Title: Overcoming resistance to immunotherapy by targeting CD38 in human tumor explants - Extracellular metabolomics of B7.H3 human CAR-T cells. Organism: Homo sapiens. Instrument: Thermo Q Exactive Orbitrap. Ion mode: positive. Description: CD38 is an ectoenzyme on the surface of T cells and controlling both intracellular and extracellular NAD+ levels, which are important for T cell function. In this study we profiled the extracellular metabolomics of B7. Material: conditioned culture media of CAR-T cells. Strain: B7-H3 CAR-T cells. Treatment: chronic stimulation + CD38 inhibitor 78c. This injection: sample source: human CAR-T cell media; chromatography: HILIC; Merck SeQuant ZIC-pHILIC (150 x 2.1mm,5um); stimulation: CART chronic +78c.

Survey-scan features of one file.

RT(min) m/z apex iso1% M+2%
13.48 214.091 7.7e5 - -
13.48 130.093 5.5e5 - -
13.48 101.108 4.7e5 - -
13.48 147.104 4.6e5 - -
13.48 207.051 3.3e5 - -
13.50 191.103 1.2e6 9 -
13.50 112.076 8.2e5 - -
13.50 194.085 5.1e5 - -
13.52 191.077 3.1e6 6 -
13.52 169.095 2.5e6 - -
13.52 293.219 8.4e5 - -
13.54 315.188 7.1e5 - -
13.54 131.084 5.9e5 - -
13.54 210.109 4.7e5 - -
13.54 845.375 4.0e5 - -
13.54 90.095 3.6e5 - -
13.56 147.108 1.9e6 - -
13.56 359.165 9.6e5 20 -
13.56 147.160 6.6e5 - -
13.56 99.092 5.6e5 - -
13.56 136.100 3.6e5 - -
13.58 100.076 3.7e5 - -
13.58 147.132 3.5e5 - -
13.58 600.284 3.4e5 - -
13.60 154.124 7.6e5 - -
13.60 130.050 7.4e5 - -
13.60 202.181 5.0e5 - -
13.60 714.725 4.0e5 - -
13.60 147.124 3.7e5 - -
13.60 102.092 3.6e5 - -
13.62 118.086 3.5e6 6 -
13.62 147.064 5.5e5 - -
13.73 128.954 3.7e5 - -
13.77 70.065 9.0e5 - -
13.81 253.096 4.0e5 - -
13.83 235.057 3.8e5 - -
13.83 415.177 3.3e5 - -
13.85 393.195 1.0e6 - -
13.89 70.065 2.5e6 - -
13.89 583.278 3.4e5 - -
13.91 83.060 2.3e6 - -
13.91 73.063 5.9e5 - -
13.91 175.169 5.8e5 - -
13.91 371.201 4.5e5 - -
13.91 175.067 4.2e5 - -
13.93 175.107 3.0e6 - -
13.93 545.327 2.0e6 - -
13.93 719.437 1.6e6 - -
13.93 175.086 6.3e5 - -
13.95 198.105 5.5e5 - -
13.95 74.024 4.0e5 - -
13.97 175.056 3.2e6 - -
13.97 175.104 1.4e6 - -
13.97 292.198 8.2e5 - -
13.97 741.417 4.2e5 - -
13.98 720.438 6.1e5 - -
14.00 87.079 5.7e5 - -
14.02 157.109 2.8e6 - -
14.02 871.565 1.2e6 - -
14.02 213.075 9.3e5 - -
14.02 129.114 7.0e5 - -
14.04 697.454 3.1e6 32 -
14.04 129.102 9.1e5 - -
14.04 175.372 5.1e5 - -
14.06 175.182 3.4e6 - -
14.06 238.115 9.3e5 - -
14.06 893.545 6.7e5 - -
14.06 359.239 5.7e5 - -
14.06 387.187 4.5e5 - -
14.06 180.075 4.1e5 - -
14.08 175.058 3.6e6 - -
14.08 114.103 2.2e6 - -
14.08 179.091 8.2e5 - -
14.08 220.112 6.6e5 - -
14.08 872.566 5.9e5 - -
14.08 235.098 5.0e5 - -
14.08 392.288 4.3e5 - -
14.08 128.082 3.4e5 - -
14.10 175.101 1.6e6 - -
14.10 175.140 1.6e6 - -
14.10 175.144 1.2e6 - -
14.10 131.129 1.0e6 - -
14.10 184.124 6.9e5 - -
14.10 113.071 4.3e5 - -
14.12 175.132 2.7e6 - -
14.12 175.137 1.3e6 - -
14.12 175.099 7.7e5 - -
14.12 546.328 4.7e5 - -
14.12 368.197 3.5e5 - -
14.14 178.127 7.0e5 - -
14.14 128.101 4.7e5 - -
14.16 145.109 2.6e6 - -
14.16 131.101 9.0e5 - -
14.16 175.089 4.8e5 - -
14.16 173.104 4.5e5 - -
14.16 90.055 3.7e5 - -
14.18 175.183 1.7e6 - -
14.18 146.093 9.2e5 - -
14.20 212.151 9.2e5 - -
14.21 112.087 2.9e6 - -
14.21 567.307 5.9e5 - -
14.23 166.087 3.3e5 - -
14.27 219.083 1.5e6 - -
14.29 415.177 3.8e5 - -
14.33 177.087 1.1e6 - -
14.41 130.159 2.0e6 - -
14.41 253.097 4.8e5 - -
14.43 175.183 5.4e5 - -
14.49 112.087 2.1e6 - -
14.49 89.071 1.4e6 - -
14.53 124.087 8.2e5 - -
14.53 187.225 7.8e5 - -
14.53 158.154 6.5e5 - -
14.53 144.113 6.2e5 - -
14.53 144.982 5.4e5 - -
14.53 172.116 3.5e5 - -
14.54 190.132 4.0e5 - -
14.54 166.098 4.0e5 - -
14.54 132.077 3.3e5 - -
14.58 88.076 1.1e6 - -
14.60 149.071 3.8e5 - -
14.66 125.038 3.6e5 - -
14.68 235.093 8.7e5 10 -
14.72 250.140 6.6e5 - -
14.74 156.077 3.4e6 - -
14.76 147.077 1.7e6 6 -
14.82 187.144 3.3e5 - -
14.84 202.181 6.0e5 - -
14.84 110.071 4.9e5 - -
15.01 104.071 2.2e6 - -
15.01 175.127 5.8e5 - -
15.13 175.113 4.7e5 - -
15.25 114.092 2.2e6 - -
15.25 119.082 2.2e6 4 -
15.25 152.048 8.0e5 - -
15.27 168.139 5.9e5 - -
15.33 190.108 9.3e5 - -
15.45 130.050 1.3e6 - -
15.45 257.933 1.0e6 - -
15.47 284.197 3.7e5 - -
15.47 262.888 3.6e5 - -
15.47 119.090 3.6e5 - -
15.47 171.149 3.5e5 - -
15.49 109.101 5.1e5 - -
15.51 104.071 2.5e6 - -
15.53 156.077 3.6e6 - -
15.55 133.105 5.4e5 - -
15.62 228.196 8.6e5 - -
15.62 74.097 8.1e5 - -
15.64 171.113 3.4e6 - -
15.64 130.159 2.5e6 - -
15.64 88.076 1.3e6 - -
15.74 155.107 4.3e5 - -
15.86 272.113 5.3e5 - -
15.90 367.183 1.7e6 - -
15.92 194.118 6.0e5 - -
15.92 116.082 3.4e5 - -
15.94 236.124 5.2e5 - -
16.22 151.601 1.3e6 11 -
16.29 176.103 5.8e5 - -
16.41 337.172 1.6e6 13 -
16.45 301.147 3.3e5 - -
16.49 128.107 4.3e5 - -
16.71 213.099 9.1e5 - -
16.71 291.127 3.3e5 - -
16.73 156.077 3.2e6 - -
16.73 194.085 4.4e5 - -
16.75 239.139 1.5e6 - -
16.77 172.134 2.8e6 - -
16.79 290.124 2.3e6 - -
16.79 202.217 1.3e6 - -
16.81 163.072 1.8e6 - -
16.97 156.077 3.0e6 - -
16.97 143.040 9.9e5 - -
16.99 214.091 5.9e5 - -
17.18 300.645 1.4e6 - -
17.18 105.066 4.7e5 - -
17.22 292.142 8.4e5 - -
17.32 135.077 7.0e5 - -
17.32 148.061 4.8e5 - -
17.32 146.154 3.3e5 - -
17.36 526.237 1.1e6 - -
17.36 544.248 8.2e5 - -
17.38 263.146 2.6e6 9 -
17.38 250.178 3.3e5 - -
17.40 194.115 1.3e6 10 -
17.46 105.042 8.1e5 - -
17.46 140.972 6.4e5 - -
17.46 180.964 5.1e5 - -
17.48 130.958 3.0e6 - -
17.48 582.274 2.7e6 25 -
17.50 186.944 3.7e5 - -
17.50 226.905 3.4e5 - -
17.55 128.945 8.0e5 - -
17.55 212.033 6.4e5 - -
17.55 572.806 6.1e5 - -
17.55 128.936 6.0e5 - -
17.55 398.841 3.7e5 - -
17.57 128.947 2.7e6 - -
17.57 234.902 7.5e5 - -
